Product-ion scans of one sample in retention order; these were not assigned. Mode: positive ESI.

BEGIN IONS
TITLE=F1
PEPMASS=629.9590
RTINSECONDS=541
629.9515 311
627.9782 485
627.4772 999
626.9761 955
385.8025 180
347.2803 185
327.7612 203
301.2181 211
299.2409 188
298.7398 301
272.1964 225
269.7189 430
243.1769 217
233.1730 361
231.1950 482
173.1520 743
117.0902 251
115.1110 265
END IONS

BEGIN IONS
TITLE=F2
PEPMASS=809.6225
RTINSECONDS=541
809.6153 999
807.4558 52
725.4092 44
641.9458 68
641.4282 52
640.9449 55
633.1002 41
522.0524 45
429.2768 63
309.2253 52
289.2368 60
233.1727 117
175.1332 71
173.1531 320
159.1359 64
117.0914 104
115.1107 171
115.0735 49
END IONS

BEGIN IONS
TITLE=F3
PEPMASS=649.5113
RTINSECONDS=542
649.5049 999
647.7773 20
647.4532 54
646.9561 76
646.4547 103
645.9504 109
641.9882 28
641.4947 45
640.9922 81
637.4420 22
337.1041 33
252.1739 19
233.1702 21
231.1927 27
174.1565 20
173.1513 28
117.0914 32
115.1107 33
END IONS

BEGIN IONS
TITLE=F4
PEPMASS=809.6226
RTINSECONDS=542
809.6129 999
801.6018 31
801.1060 52
641.4470 31
640.9584 49
483.3757 31
433.9798 30
371.2392 35
365.1268 37
291.2110 30
233.1743 43
231.1922 76
175.1325 61
173.1528 127
173.1209 39
117.0902 71
115.1106 126
115.0735 39
END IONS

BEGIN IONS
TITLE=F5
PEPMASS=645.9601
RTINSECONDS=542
645.9534 999
644.1438 96
643.4896 90
643.1573 85
642.9513 57
642.8231 67
642.4597 146
641.9495 91
641.4883 110
640.9876 110
638.8005 83
637.9417 106
637.4372 102
636.8145 78
243.1772 52
173.1530 134
117.0898 70
115.1112 92
END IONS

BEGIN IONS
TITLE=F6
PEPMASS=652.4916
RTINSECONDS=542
652.4834 389
650.5064 659
650.4263 29
650.0069 999
649.5032 992
649.4350 59
648.9325 94
641.9898 35
641.4922 55
640.9897 91
629.4446 34
626.9730 40
337.1027 83
233.1724 32
231.1942 29
173.1528 60
117.0892 59
115.1095 62
END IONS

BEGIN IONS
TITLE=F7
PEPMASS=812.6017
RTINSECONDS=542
812.5943 607
810.6150 767
810.2954 35
810.1175 999
810.0278 53
809.6143 681
803.5706 47
640.9330 42
640.4382 47
447.3139 38
371.2383 51
289.2362 49
233.1710 54
231.1968 59
175.1287 38
173.1508 106
117.0891 133
115.1125 88
END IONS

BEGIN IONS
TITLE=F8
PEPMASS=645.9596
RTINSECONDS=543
645.9540 999
642.9497 100
642.8191 35
642.4521 147
641.9589 45
641.4923 82
640.9894 152
637.9416 77
637.4415 56
637.1472 40
626.9705 41
463.2639 35
291.2157 39
234.1720 35
233.1714 35
231.1913 50
174.1526 40
173.1519 184
END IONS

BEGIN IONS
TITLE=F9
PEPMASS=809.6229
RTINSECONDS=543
809.6136 999
802.1064 31
801.0947 33
640.9492 49
640.4434 39
540.4274 30
429.2817 27
311.2213 40
251.1898 28
233.1749 61
231.1935 41
175.1306 40
174.1535 27
173.1541 166
157.1222 35
117.0895 124
116.1135 32
115.1101 85
END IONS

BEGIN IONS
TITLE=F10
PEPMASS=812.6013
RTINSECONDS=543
812.5933 832
810.6177 652
810.1157 961
809.6144 999
809.1103 59
804.0734 52
802.0854 57
640.9412 160
640.4460 123
407.2998 70
289.2345 58
233.1735 60
231.1933 120
174.1558 97
173.1539 134
159.1385 62
117.0909 114
115.1109 156
END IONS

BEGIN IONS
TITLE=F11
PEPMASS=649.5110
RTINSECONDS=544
649.5048 999
647.4531 42
646.9546 70
646.4542 90
645.9542 135
641.4943 31
640.9918 52
637.9481 19
637.4408 17
627.4734 14
626.9806 13
232.2004 10
231.1934 18
175.1344 11
174.1567 16
173.1527 49
117.0887 21
115.1108 52
END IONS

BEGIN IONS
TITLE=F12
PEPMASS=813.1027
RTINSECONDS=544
813.0920 595
811.1186 192
810.6196 589
810.1175 999
809.6122 657
801.6018 48
640.9482 57
640.4424 126
429.2776 52
347.2662 38
233.1719 72
232.1937 36
231.1948 89
175.1293 37
173.1524 158
157.1243 37
117.0904 121
115.1122 109
END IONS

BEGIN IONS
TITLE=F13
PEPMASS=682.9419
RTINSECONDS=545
682.9347 295
681.1877 195
679.6277 111
677.1627 138
657.9253 165
657.4169 119
656.9167 153
655.4297 107
648.4396 119
641.9503 218
641.4433 341
640.9458 812
640.4407 999
366.1445 107
344.7995 96
329.2303 111
175.1252 115
115.1145 107
END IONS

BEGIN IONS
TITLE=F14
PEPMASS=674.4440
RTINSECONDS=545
672.5015 89
672.0093 83
671.4973 106
671.4128 89
655.4257 106
654.9330 136
642.4493 128
641.4459 384
640.9459 620
640.4424 999
629.9575 89
627.4788 117
626.9726 150
599.2141 75
281.2430 117
173.1565 114
117.0895 72
115.1098 89
END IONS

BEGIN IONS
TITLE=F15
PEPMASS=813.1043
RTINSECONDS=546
813.0964 416
811.1213 163
810.6177 616
810.1158 999
809.6138 587
801.6063 29
801.1016 46
725.4109 24
641.4401 21
640.9468 45
640.4399 41
429.2856 21
233.1753 49
231.1915 49
175.1299 44
173.1524 93
117.0900 29
115.1107 92
END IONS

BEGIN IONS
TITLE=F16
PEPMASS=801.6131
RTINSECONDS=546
801.6035 897
798.5979 265
795.5259 243
793.5826 203
641.4365 175
640.9451 435
640.4412 999
481.8647 164
394.8080 175
385.8059 203
349.2595 164
328.2608 186
298.7358 226
241.2006 164
231.1916 423
175.1348 158
173.1542 903
117.0905 288
END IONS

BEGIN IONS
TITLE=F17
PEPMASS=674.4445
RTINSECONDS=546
674.4385 69
672.9333 83
672.5098 118
671.4262 73
670.9246 77
662.9767 67
655.4391 63
654.9409 94
642.4648 85
641.9442 161
641.4514 208
640.9461 836
640.8152 75
640.4426 999
627.4775 71
365.1359 77
298.7380 65
284.2585 79
END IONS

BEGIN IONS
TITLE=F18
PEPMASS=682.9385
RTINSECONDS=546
682.9325 501
681.4296 108
681.1823 154
680.5093 90
657.4206 98
649.9392 80
649.4344 90
648.4227 95
641.9467 110
641.4467 244
640.9431 673
640.4424 999
379.9565 80
366.1313 123
365.1360 82
356.7820 105
327.7603 77
233.1706 92
END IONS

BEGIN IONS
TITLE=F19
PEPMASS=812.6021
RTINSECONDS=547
812.5944 590
810.6194 546
810.1163 999
809.6150 767
801.1004 23
640.9482 22
640.4446 25
289.2361 25
233.1743 28
231.1930 40
175.1322 28
174.1553 22
173.1532 112
117.0903 37
115.1106 63
END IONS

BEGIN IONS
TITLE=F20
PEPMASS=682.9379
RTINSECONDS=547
682.9320 810
681.1870 227
680.0810 117
680.0049 140
675.4957 106
649.4362 140
641.9535 163
641.4476 443
640.9468 999
640.4442 976
628.0926 98
626.9813 110
444.3458 106
365.1501 151
350.2365 106
300.2897 132
255.0527 159
116.1124 98
END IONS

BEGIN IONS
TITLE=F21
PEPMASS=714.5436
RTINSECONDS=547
714.5371 899
712.5055 354
712.0057 454
711.9069 183
711.5714 146
710.9048 150
706.0180 137
641.9571 191
641.4404 375
640.9464 616
640.4399 999
635.4796 162
436.3273 112
380.2704 125
252.1936 108
233.1746 150
173.1555 233
157.1217 150
END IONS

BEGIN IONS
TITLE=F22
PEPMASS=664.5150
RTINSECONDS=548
664.5112 999
663.0051 123
662.5156 204
662.4514 120
662.1564 113
660.4510 134
659.4656 134
656.4975 243
640.4334 141
627.9713 127
627.4761 127
626.9783 123
505.3386 130
233.1731 127
231.1949 141
175.1320 127
173.1544 359
117.0914 144
END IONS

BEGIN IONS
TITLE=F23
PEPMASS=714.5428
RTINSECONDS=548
714.5369 999
713.0204 81
712.9151 170
712.5073 186
712.0031 132
711.0131 70
710.5715 81
710.5095 78
682.9334 84
675.3845 70
641.4427 119
640.9445 343
640.4419 521
424.8382 70
389.2635 86
299.1849 73
173.1533 70
157.1166 92
END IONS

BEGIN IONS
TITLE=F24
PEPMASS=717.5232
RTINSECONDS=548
717.5129 999
715.5392 628
715.0347 922
714.9731 282
714.5392 926
641.9589 145
641.4542 141
640.9476 375
640.4500 383
639.9445 125
638.4630 145
637.9716 129
313.1959 125
291.2236 117
242.2132 125
157.1194 214
117.0913 201
115.0731 145
END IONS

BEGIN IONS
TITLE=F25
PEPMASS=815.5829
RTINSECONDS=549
815.5727 260
813.5961 284
813.0969 526
812.5970 999
812.0927 652
811.6226 40
811.1309 21
640.9460 28
429.2800 23
371.2430 27
313.1983 22
231.1953 32
227.1990 23
175.1301 22
174.1594 24
173.1523 80
117.0903 21
115.1103 41
END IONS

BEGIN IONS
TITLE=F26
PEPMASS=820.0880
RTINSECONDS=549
820.0782 999
818.3921 230
818.2859 230
817.9399 293
817.6662 194
817.5933 309
817.5462 214
817.2687 303
817.0763 183
816.5753 282
816.0732 575
640.9495 204
640.4484 282
283.2658 173
186.1209 235
173.1498 204
117.0916 262
115.1087 314
END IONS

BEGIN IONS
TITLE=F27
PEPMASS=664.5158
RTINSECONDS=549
664.5090 999
662.8395 71
662.5081 76
662.1766 87
661.8439 91
661.4664 51
657.4881 37
657.0039 41
656.8273 37
656.5010 84
655.9899 64
272.1927 60
243.1763 56
233.1750 74
232.1945 34
173.1522 111
117.0905 60
115.1117 58
END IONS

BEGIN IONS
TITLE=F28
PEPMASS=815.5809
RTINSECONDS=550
815.5730 226
813.5953 183
813.0976 505
812.5963 999
812.0930 600
811.6220 32
811.1177 31
427.3014 22
231.1939 31
173.1528 64
117.0910 22
115.1104 47
END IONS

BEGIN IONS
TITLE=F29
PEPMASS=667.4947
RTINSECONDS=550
667.4896 844
665.5113 746
665.0107 816
664.5101 999
659.4662 60
658.8037 58
658.4724 88
656.4983 80
655.9949 152
640.4454 117
269.7145 128
233.1751 122
231.1927 91
199.1655 130
175.1341 55
173.1529 174
117.0901 68
116.1167 55
END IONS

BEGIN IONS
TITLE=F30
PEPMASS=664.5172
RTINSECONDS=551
664.5087 999
662.8290 25
662.5046 50
662.1704 38
661.8356 23
658.9711 24
658.4683 54
657.4943 24
656.9949 34
656.8323 26
656.4971 79
655.9940 100
233.1749 42
231.1935 27
175.1290 39
173.1534 85
117.0898 96
115.1122 61
END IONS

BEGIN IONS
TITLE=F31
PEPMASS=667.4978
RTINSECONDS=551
667.4883 652
665.5110 395
665.1518 31
665.0087 801
664.5089 999
658.4699 65
656.9982 50
656.4987 115
655.9946 173
640.4328 36
270.2184 46
269.7179 48
233.1724 48
231.1917 40
175.1326 50
173.1527 103
117.0891 59
115.1105 77
END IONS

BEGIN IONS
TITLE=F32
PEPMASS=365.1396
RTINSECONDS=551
365.1351 999
243.0998 20
214.9675 24
184.8871 24
107.9644 20
END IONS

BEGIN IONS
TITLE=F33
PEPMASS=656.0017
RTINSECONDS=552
655.9951 999
654.4897 161
653.4880 161
652.4788 257
356.7805 140
327.7607 283
298.7411 310
291.2166 166
269.7186 277
243.1700 134
241.1979 143
233.1758 196
231.1951 219
214.1551 204
175.1311 161
173.1526 421
117.0891 251
115.1133 277
END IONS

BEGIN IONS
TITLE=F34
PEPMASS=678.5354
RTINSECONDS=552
678.5261 999
676.8395 84
676.4955 84
676.1750 67
675.9819 105
675.4775 174
674.9714 256
671.0184 60
670.5262 93
670.0131 198
640.9362 69
365.1356 318
337.1047 173
281.2450 53
231.1947 64
173.1545 85
117.0902 73
115.1092 62
END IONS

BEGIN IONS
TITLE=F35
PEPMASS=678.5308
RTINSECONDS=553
678.5245 999
676.9752 46
676.4914 59
676.1774 59
675.9776 179
675.4781 231
674.9681 150
670.5139 56
670.0160 93
365.1347 179
338.1064 50
337.1070 51
328.2644 51
231.1914 41
175.1300 52
173.1517 80
117.0887 65
115.1120 65
END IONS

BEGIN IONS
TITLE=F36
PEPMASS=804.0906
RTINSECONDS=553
804.0792 404
802.1057 441
801.6028 999
801.1021 791
386.2997 78
385.8006 81
327.7603 149
298.7377 172
291.2195 76
289.2347 88
269.7160 144
233.1741 204
231.1938 309
175.1315 161
174.1564 68
173.1521 694
117.0901 119
115.1110 292
END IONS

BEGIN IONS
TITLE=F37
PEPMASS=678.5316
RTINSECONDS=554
678.5244 999
676.9781 19
676.4760 62
675.9778 57
675.8325 14
675.4768 96
674.9725 90
670.5172 22
670.0090 34
655.9953 19
366.1366 21
365.1338 66
337.1004 35
251.1695 17
231.1942 20
173.1511 52
117.0907 53
115.1109 39
END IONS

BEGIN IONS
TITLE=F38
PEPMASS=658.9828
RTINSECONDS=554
658.9752 252
656.9973 490
656.4995 999
655.9951 873
356.7785 131
327.7607 155
301.2175 125
299.2404 147
298.7400 225
270.2186 103
269.7192 218
243.1764 161
233.1736 235
231.1948 277
174.1552 128
173.1525 519
117.0899 150
115.1114 225
END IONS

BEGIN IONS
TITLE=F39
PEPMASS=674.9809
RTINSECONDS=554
674.9731 999
672.5394 42
671.9738 93
671.4730 128
670.9709 148
670.5507 41
670.5087 58
670.0095 166
666.9614 86
666.4651 58
579.3523 43
577.3610 40
365.1373 102
233.1721 37
231.1983 41
173.1531 173
117.0892 39
115.1108 70
END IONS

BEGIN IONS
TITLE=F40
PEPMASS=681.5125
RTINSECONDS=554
681.5043 378
679.5283 483
679.4268 40
679.0270 973
678.9610 54
678.5273 999
678.4514 78
677.9532 77
677.4637 27
671.0203 28
670.5121 49
670.0166 42
365.1328 62
337.1021 39
231.1918 37
173.1523 105
117.0905 56
115.1102 51
END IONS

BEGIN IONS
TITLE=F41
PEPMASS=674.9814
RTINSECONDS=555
674.9744 999
672.5076 57
671.9675 57
671.4717 230
670.9705 165
670.5089 51
670.0135 170
667.4690 57
666.9640 51
666.4690 75
365.1307 52
337.1028 70
280.1804 60
231.1943 59
173.1522 158
117.0915 57
116.1130 52
115.1118 64
END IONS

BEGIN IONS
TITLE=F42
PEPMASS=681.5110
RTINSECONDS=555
681.5052 338
679.5286 491
679.4581 26
679.0266 895
678.9632 30
678.5244 999
678.4523 68
677.9508 76
677.4515 27
671.0179 27
670.5103 30
670.0134 23
655.9952 24
365.1319 42
231.1939 37
173.1520 55
117.0891 51
115.1104 42
END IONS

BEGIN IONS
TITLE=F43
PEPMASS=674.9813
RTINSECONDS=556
674.9745 999
672.5032 49
671.9675 53
671.4705 233
670.9703 220
670.5085 46
670.0073 100
667.4606 29
666.9614 76
666.4571 52
656.4970 30
291.2182 38
280.1864 31
233.1734 35
231.1967 43
173.1523 107
117.0900 106
115.1113 107
END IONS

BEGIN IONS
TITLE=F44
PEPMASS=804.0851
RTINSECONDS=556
804.0801 435
802.1079 553
801.6030 999
801.1028 895
669.9716 131
356.7894 94
327.7628 89
298.7378 133
291.2127 89
289.2352 132
269.7178 115
233.1755 213
232.1938 94
231.1945 289
175.1332 154
173.1527 572
117.0898 242
115.1111 240
END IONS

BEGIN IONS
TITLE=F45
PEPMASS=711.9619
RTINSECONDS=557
711.9555 749
710.0256 170
709.8575 104
709.5325 135
709.0050 153
687.4339 198
686.4333 114
677.9664 87
677.4363 125
670.9791 264
670.4697 364
669.9686 666
669.4644 999
545.4768 94
363.1365 101
277.1966 94
173.1569 208
117.0914 139
END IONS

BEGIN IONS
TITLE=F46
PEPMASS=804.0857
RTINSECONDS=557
804.0809 303
802.1032 612
801.6035 999
801.1017 770
669.4646 115
405.3247 97
385.8047 97
356.7781 129
347.2780 100
298.7404 161
289.2370 151
269.7170 169
233.1725 249
231.1941 497
175.1336 133
173.1532 579
117.0906 151
115.1109 235
END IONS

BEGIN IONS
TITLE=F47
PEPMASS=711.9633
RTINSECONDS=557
711.9550 423
710.0157 98
709.5237 107
686.9384 110
686.4531 92
677.9598 144
670.9716 264
670.4664 150
669.9662 999
669.4650 748
651.9384 83
454.3259 77
366.1335 95
284.2755 89
227.1483 80
203.1344 77
175.1281 77
173.1512 89
END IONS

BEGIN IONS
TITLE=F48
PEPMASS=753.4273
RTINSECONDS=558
751.8828 39
751.5746 29
751.4934 29
751.1031 35
750.9648 34
750.4146 36
750.0209 27
678.4405 36
671.4692 55
670.9809 51
670.4671 321
669.9657 699
669.4670 999
583.4014 35
337.1054 26
320.2455 25
292.2178 25
269.7208 26
END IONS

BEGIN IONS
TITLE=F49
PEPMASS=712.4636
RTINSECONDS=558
712.4533 647
710.0312 56
708.0214 56
687.9348 73
686.4473 96
681.4592 66
678.4502 73
677.4505 96
670.9703 188
670.6398 91
670.4666 227
669.9650 589
669.4648 999
651.9332 73
503.3624 59
371.1646 54
265.1819 66
233.1766 91
END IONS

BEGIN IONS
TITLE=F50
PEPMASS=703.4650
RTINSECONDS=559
703.4620 188
701.8770 106
701.5131 168
701.2117 104
701.1488 69
701.0122 99
700.9398 64
700.5257 215
699.4463 89
684.4553 126
670.9733 134
670.4664 311
669.9677 640
669.4639 999
661.4451 87
656.9990 77
602.4164 69
365.1353 195
END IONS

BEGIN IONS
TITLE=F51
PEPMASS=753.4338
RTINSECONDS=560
751.9165 39
751.5700 55
751.0958 54
749.5176 63
744.4846 47
733.5292 51
712.4608 52
680.4764 68
671.4814 88
670.9704 137
670.4698 355
670.0454 54
669.9671 849
669.4650 999
668.3560 39
665.8962 38
265.1884 39
173.1512 49
END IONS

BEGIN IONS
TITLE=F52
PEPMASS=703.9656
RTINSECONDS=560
702.1816 85
702.0388 75
701.2021 135
700.9926 80
700.8649 232
700.5333 200
684.4630 85
683.9542 105
670.9686 140
670.4678 212
669.9644 669
669.5524 77
669.4662 999
657.0216 75
656.5049 77
291.2161 85
269.7212 72
117.0909 97
END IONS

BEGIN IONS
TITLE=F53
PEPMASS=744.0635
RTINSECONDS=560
744.0603 999
742.0249 381
741.9448 277
741.6445 196
741.5222 410
741.4261 231
741.0357 294
712.4584 190
670.9573 242
670.4651 358
669.9637 646
669.4671 641
667.4905 352
666.9911 248
665.0020 254
664.5070 358
574.4655 185
157.1193 214
END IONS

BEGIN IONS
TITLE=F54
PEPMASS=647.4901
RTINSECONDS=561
523.3878 84
465.3446 96
408.3036 66
407.3030 94
349.2578 205
291.2152 179
289.2352 121
233.1732 482
232.1880 70
231.1949 460
231.1562 70
203.1656 100
175.1307 329
174.1564 103
173.1532 999
117.0906 250
115.1111 220
115.0735 98
END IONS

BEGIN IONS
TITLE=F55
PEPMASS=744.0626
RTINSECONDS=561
744.0609 999
742.4252 84
742.2430 135
741.9611 100
741.6153 154
741.5966 173
741.5766 100
741.5286 193
741.0178 206
670.9704 90
670.4712 148
669.9644 363
669.4663 389
666.9860 138
269.7078 84
173.1526 183
157.1203 138
117.0896 93
END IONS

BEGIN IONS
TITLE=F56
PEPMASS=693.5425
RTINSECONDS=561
693.5328 999
691.5110 65
690.4987 100
689.9999 58
686.5270 58
685.0186 197
669.4747 81
656.5190 81
357.2933 56
307.7500 56
269.7241 58
233.1710 56
232.1950 53
173.1519 72
133.0820 56
118.1011 56
117.0909 197
115.1101 70
END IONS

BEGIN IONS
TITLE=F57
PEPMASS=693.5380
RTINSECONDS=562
693.5305 999
692.0229 54
691.9997 52
690.4955 86
686.0339 62
685.8725 73
685.5192 103
669.4689 84
589.4723 49
283.2573 54
270.2173 67
255.2339 55
233.1745 67
231.1944 92
173.1530 81
159.1388 63
157.1187 57
115.1116 86
END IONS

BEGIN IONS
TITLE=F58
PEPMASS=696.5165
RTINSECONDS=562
696.5092 573
694.5335 531
694.0341 759
693.5317 999
693.0385 46
686.0209 56
685.5167 49
685.0147 65
669.9736 64
669.4610 62
369.2615 49
309.2817 52
231.1940 54
175.1319 54
173.1523 156
157.1202 45
117.0906 100
115.1098 80
END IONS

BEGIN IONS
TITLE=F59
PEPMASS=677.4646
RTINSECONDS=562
677.4546 334
675.4767 471
674.9735 999
671.0161 51
670.5169 61
670.0113 154
667.4561 48
666.9595 86
666.4650 52
656.4974 61
655.9988 51
366.1359 56
365.1353 124
233.1750 56
231.1972 76
173.1519 198
117.0907 83
115.1103 87
END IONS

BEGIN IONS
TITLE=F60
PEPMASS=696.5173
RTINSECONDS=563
696.5094 415
694.5330 321
694.0327 623
693.5315 999
687.5027 40
686.5236 30
686.0165 37
685.5196 65
669.4604 36
328.2646 29
291.2133 28
269.7187 30
233.1732 65
231.1947 41
175.1345 50
173.1516 108
117.0911 48
115.1108 52
END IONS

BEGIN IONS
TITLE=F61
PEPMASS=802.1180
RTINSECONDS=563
802.1077 999
385.8010 201
356.7824 213
328.2653 133
301.2192 126
299.2415 174
298.7391 211
291.2149 168
289.2361 326
269.7181 182
233.1741 451
232.1987 183
231.1952 455
175.1316 198
174.1542 176
173.1526 854
117.0902 276
115.1110 344
END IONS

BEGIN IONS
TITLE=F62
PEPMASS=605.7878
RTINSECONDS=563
605.7846 999
604.1287 291
603.7948 464
600.4443 306
600.1072 387
599.7732 214
598.7928 232
598.4540 468
598.1158 284
597.9523 269
327.7548 199
298.7397 195
272.1900 155
243.1697 162
231.1948 225
173.1522 405
117.0896 155
115.1100 166
END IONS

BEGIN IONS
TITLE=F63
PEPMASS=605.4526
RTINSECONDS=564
605.4454 999
603.7921 598
601.7473 192
601.4249 301
600.4362 251
600.1044 347
599.7714 639
599.1213 634
598.9697 205
598.7901 479
598.4594 329
598.1183 292
443.8515 205
327.7612 205
270.2196 210
233.1705 192
173.1535 210
117.0907 598
END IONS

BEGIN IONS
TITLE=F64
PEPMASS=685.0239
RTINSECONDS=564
685.0149 999
683.5015 262
683.1672 436
682.8336 545
682.5136 294
682.1805 240
681.8451 392
681.5107 363
681.0005 352
327.7605 349
298.7397 251
291.2169 251
269.7183 331
233.1723 374
231.1954 414
173.1519 516
117.0886 207
115.1107 233
END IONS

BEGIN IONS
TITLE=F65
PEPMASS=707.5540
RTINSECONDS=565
707.5457 999
706.0014 55
705.6009 46
705.4873 79
704.9980 97
704.8312 49
704.6096 44
704.4956 193
704.1728 52
704.0016 115
699.5325 49
366.1366 60
365.1356 157
283.2626 95
255.2340 54
232.1958 42
173.1511 51
117.0888 79
END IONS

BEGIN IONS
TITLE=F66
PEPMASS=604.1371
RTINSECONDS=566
604.1299 999
602.0873 372
600.1042 652
599.7788 787
598.7900 423
598.4570 948
598.1216 694
597.9427 364
385.8046 356
342.2553 356
301.9091 381
269.7133 372
255.1542 449
243.1829 356
231.1938 449
175.1303 347
173.1535 567
115.1107 398
END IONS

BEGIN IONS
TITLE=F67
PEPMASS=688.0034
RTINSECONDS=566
687.9987 275
686.0191 327
685.5182 715
685.0184 999
356.7841 85
349.2585 88
327.7617 104
301.2166 96
299.2415 83
298.7390 191
289.2358 122
272.1951 102
269.7182 235
233.1725 173
231.1946 257
173.1526 514
117.0895 197
115.1105 291
END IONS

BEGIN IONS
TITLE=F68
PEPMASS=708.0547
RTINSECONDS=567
708.0497 999
706.4722 161
706.0038 27
705.8197 24
705.4951 75
704.9955 157
704.4971 135
704.1718 19
703.9949 46
700.0411 19
699.0337 26
366.1363 36
365.1352 94
233.1745 39
231.1946 26
173.1528 51
117.0898 45
115.1115 32
END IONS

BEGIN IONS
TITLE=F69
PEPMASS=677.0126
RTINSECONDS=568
675.4712 183
674.9684 203
674.4780 203
581.4218 166
523.3862 211
407.2954 183
365.1344 589
349.2608 280
337.1031 162
291.2149 386
290.2312 231
233.1723 309
231.1951 662
175.1314 292
173.1533 999
117.0901 569
115.1115 341
115.0768 162
END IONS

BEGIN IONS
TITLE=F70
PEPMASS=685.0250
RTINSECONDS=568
685.0182 999
385.7999 68
356.7818 114
347.2785 74
327.7605 153
301.2172 78
299.2400 96
298.7396 215
289.2364 118
270.2203 71
269.7184 258
243.1752 70
233.1740 173
232.1965 68
231.1948 238
173.1530 521
117.0912 128
115.1112 186
END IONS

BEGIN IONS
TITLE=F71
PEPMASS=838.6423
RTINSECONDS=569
838.6360 999
837.1074 70
837.0417 68
836.6250 52
836.5657 72
835.1367 66
795.9743 52
699.4862 74
698.9863 140
698.4858 88
284.8088 54
233.1690 92
231.1942 68
175.1325 76
173.1813 56
173.1530 181
117.0920 100
115.1095 76
END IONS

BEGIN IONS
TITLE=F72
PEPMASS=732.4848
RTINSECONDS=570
732.4854 322
730.5575 126
730.0414 390
729.8551 93
729.5332 172
729.0371 106
728.9530 131
721.0623 106
714.4605 76
712.9883 71
699.9809 150
699.4854 434
698.9863 606
698.4864 999
697.9628 85
685.5023 120
298.2794 76
173.1520 71
END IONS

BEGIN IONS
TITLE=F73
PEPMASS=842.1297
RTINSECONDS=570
840.1436 300
839.6365 419
839.1355 999
838.6331 539
833.5880 56
830.6201 65
830.1157 60
698.9902 147
698.4817 272
697.4786 67
429.2782 71
234.1802 56
233.1721 84
175.1307 84
173.1528 110
157.1201 86
117.0925 60
115.1114 145
END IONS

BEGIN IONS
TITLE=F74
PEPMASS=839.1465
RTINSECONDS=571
839.1360 999
837.6389 36
830.6271 37
737.5084 40
706.4724 61
699.4905 48
698.9865 120
698.4780 102
587.4664 41
543.3875 35
538.4368 35
233.1767 56
231.1940 105
175.1316 74
173.1517 148
117.0895 122
115.1114 93
108.0915 36
END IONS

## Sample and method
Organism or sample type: Homo sapiens
Instrument: maXis
Preparation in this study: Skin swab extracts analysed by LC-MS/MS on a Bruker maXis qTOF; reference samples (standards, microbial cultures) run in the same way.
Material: skin swab
Study: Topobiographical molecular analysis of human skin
